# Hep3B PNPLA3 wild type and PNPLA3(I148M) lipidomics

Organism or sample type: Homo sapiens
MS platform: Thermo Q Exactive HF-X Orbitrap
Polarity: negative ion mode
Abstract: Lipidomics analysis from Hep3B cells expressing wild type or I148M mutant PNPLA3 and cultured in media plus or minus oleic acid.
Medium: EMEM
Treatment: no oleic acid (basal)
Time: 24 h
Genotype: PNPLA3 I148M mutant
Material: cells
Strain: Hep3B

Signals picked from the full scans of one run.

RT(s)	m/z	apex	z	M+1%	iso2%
771	878.5134	2.6e5	-	-	-
771	791.5667	1.6e5	-	-	-
771	736.6778	1.6e5	-	-	-
772	1486.0804	2.9e5	1	113	54
772	582.5296	2.8e5	-	-	-
772	742.9062	2.0e5	-	-	-
772	856.5288	1.9e5	-	-	-
772	826.5009	1.7e5	-	-	-
772	748.4718	1.7e5	-	-	-
772	866.5839	1.6e5	-	-	-
772	425.4001	1.4e5	-	-	-
772	873.5004	1.4e5	-	-	-
772	242.9433	1.4e5	-	-	-
772	1076.8908	1.2e5	-	-	-
772	961.5535	1.0e5	-	-	-
773	483.4419	1.1e5	-	-	-
774	862.5607	2.4e5	-	-	-
774	1614.1676	2.0e5	1	135	-
774	1174.2900	1.4e5	1	83	-
774	736.5296	1.7e5	-	-	-
775	249.9780	1.9e5	-	-	-
775	861.5466	1.5e5	-	-	-
775	791.5463	1.1e5	-	-	-
776	1484.0683	3.7e5	1	90	-
777	709.6465	3.8e5	-	-	-
777	766.6697	3.7e5	-	-	-
777	1044.8566	2.8e5	1	60	-
777	1500.0986	2.4e5	1	90	-
777	302.8285	1.6e5	-	-	-
778	772.8025	2.7e5	-	-	-
778	829.5364	2.3e5	-	-	-
778	1749.4009	2.2e5	-	-	-
779	915.5940	2.2e5	-	-	-
779	701.5847	1.9e5	-	-	-
779	303.2327	1.8e5	-	-	-
780	1579.1491	1.4e5	-	-	-
781	834.4810	1.5e5	-	-	-
781	473.2824	1.3e5	-	-	-
781	664.5151	2.4e5	-	-	-
781	1075.8847	2.0e5	-	-	-
